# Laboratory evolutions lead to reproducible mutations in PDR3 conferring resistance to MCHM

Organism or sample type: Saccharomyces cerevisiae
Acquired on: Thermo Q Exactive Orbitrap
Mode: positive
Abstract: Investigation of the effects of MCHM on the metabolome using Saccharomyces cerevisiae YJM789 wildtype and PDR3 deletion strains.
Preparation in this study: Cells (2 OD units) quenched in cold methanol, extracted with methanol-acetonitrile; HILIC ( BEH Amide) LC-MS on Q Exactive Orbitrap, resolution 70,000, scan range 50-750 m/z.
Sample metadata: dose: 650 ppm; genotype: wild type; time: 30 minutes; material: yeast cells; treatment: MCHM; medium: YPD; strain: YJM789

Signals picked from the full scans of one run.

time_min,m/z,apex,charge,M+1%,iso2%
0.92,390.248,1.3e5,-,-,-
0.92,340.224,1.2e5,-,-,-
0.92,380.228,1.0e5,-,-,-
0.92,158.118,9.8e4,-,-,-
0.92,320.207,9.3e4,-,-,-
0.92,334.223,8.2e4,-,-,-
0.92,345.189,7.8e4,-,-,-
0.93,191.049,6.9e5,-,-,-
0.93,194.068,5.7e5,-,-,-
0.93,158.154,3.9e5,-,-,-
0.93,184.097,1.9e5,-,-,-
0.93,201.233,1.8e5,-,-,-
0.93,152.071,1.8e5,-,-,-
0.93,284.125,1.6e5,-,-,-
0.93,154.038,1.3e5,-,-,-
0.93,191.082,1.1e5,-,-,-
0.93,102.132,1.0e5,-,-,-
0.93,202.144,8.7e4,-,-,-
0.93,397.184,8.2e4,-,-,-
0.93,290.160,7.9e4,-,-,-
0.93,388.269,7.4e4,-,-,-
0.93,257.136,7.0e4,-,-,-
0.95,172.072,1.6e6,-,-,-
0.95,81.034,1.1e6,-,-,-
0.95,252.013,4.1e5,-,-,-
0.95,98.061,3.4e5,-,-,-
0.95,254.010,1.6e5,-,-,-
0.95,194.054,1.6e5,-,-,-
0.95,418.146,1.3e5,-,-,-
0.95,127.087,1.2e5,-,-,-
0.95,112.520,1.1e5,-,-,-
0.95,374.254,9.6e4,-,-,-
0.95,334.295,8.1e4,-,-,-
0.95,183.102,6.9e4,-,-,-
0.96,164.057,7.6e5,-,-,-
0.96,194.104,1.9e5,-,-,-
0.96,247.093,1.7e5,-,-,-
0.96,186.039,1.7e5,-,-,-
0.96,269.150,1.6e5,-,-,-
0.96,283.073,1.6e5,-,-,-
0.96,358.161,1.3e5,-,-,-
0.96,433.242,1.1e5,-,-,-
0.96,137.096,9.1e4,-,-,-
0.97,259.093,1.6e6,1,10,18
0.97,282.120,6.7e5,-,-,-
0.97,210.113,5.5e5,-,-,-
0.97,303.057,2.4e5,-,-,-
0.97,167.082,1.2e5,-,-,-
0.97,151.087,8.1e4,-,-,-
0.99,217.082,8.5e5,-,-,-
0.99,96.045,7.1e5,-,-,-
0.99,169.097,4.6e5,-,-,-
0.99,205.065,4.4e5,-,-,-
0.99,261.046,2.1e5,-,-,-
0.99,82.946,1.5e5,-,-,-
0.99,272.161,1.4e5,-,-,-
0.99,299.085,1.3e5,-,-,-
0.99,141.066,1.2e5,-,-,-
0.99,97.065,8.4e4,-,-,-
0.99,306.191,8.2e4,-,-,-
0.99,149.024,7.1e4,-,-,-
1.00,188.128,5.2e5,-,-,-
1.00,186.088,3.6e5,-,-,-
1.00,277.104,3.4e5,-,-,-
1.00,216.098,3.3e5,-,-,-
1.00,169.061,3.1e5,-,-,-
1.00,134.118,2.2e5,-,-,-
1.00,493.229,1.8e5,-,-,-
1.00,199.072,1.3e5,-,-,-
1.00,515.212,1.1e5,-,-,-
1.00,205.098,1.1e5,-,-,-
1.00,116.071,7.2e4,-,-,-
1.01,58.066,1.9e6,1,8,-
1.01,196.097,1.3e6,1,13,-
1.01,440.214,5.3e5,-,-,-
1.01,80.949,4.6e5,-,-,-
1.01,154.087,4.2e5,-,-,-
1.01,462.196,2.1e5,-,-,-
1.03,90.507,6.4e5,-,-,-
1.03,243.113,6.1e5,-,-,-
1.03,313.176,5.3e5,-,-,-
1.03,184.108,2.8e5,-,-,-
1.03,112.520,2.5e5,-,-,-
1.03,61.042,1.9e5,-,-,-
1.03,217.980,1.5e5,-,-,-
1.03,243.098,1.5e5,-,-,-
1.03,318.279,1.4e5,-,-,-
1.03,168.102,1.3e5,-,-,-
1.03,130.066,1.2e5,-,-,-
1.03,215.103,1.2e5,-,-,-
1.03,142.123,1.1e5,-,-,-
1.03,262.135,1.0e5,-,-,-
1.04,219.207,8.3e5,-,-,-
1.04,273.121,3.7e5,-,-,-
1.04,198.027,2.8e5,-,-,-
1.04,174.113,2.5e5,-,-,-
1.04,408.149,2.0e5,-,-,-
1.04,191.176,2.0e5,-,-,-
1.04,99.513,1.6e5,-,-,-
1.04,143.959,1.3e5,-,-,-
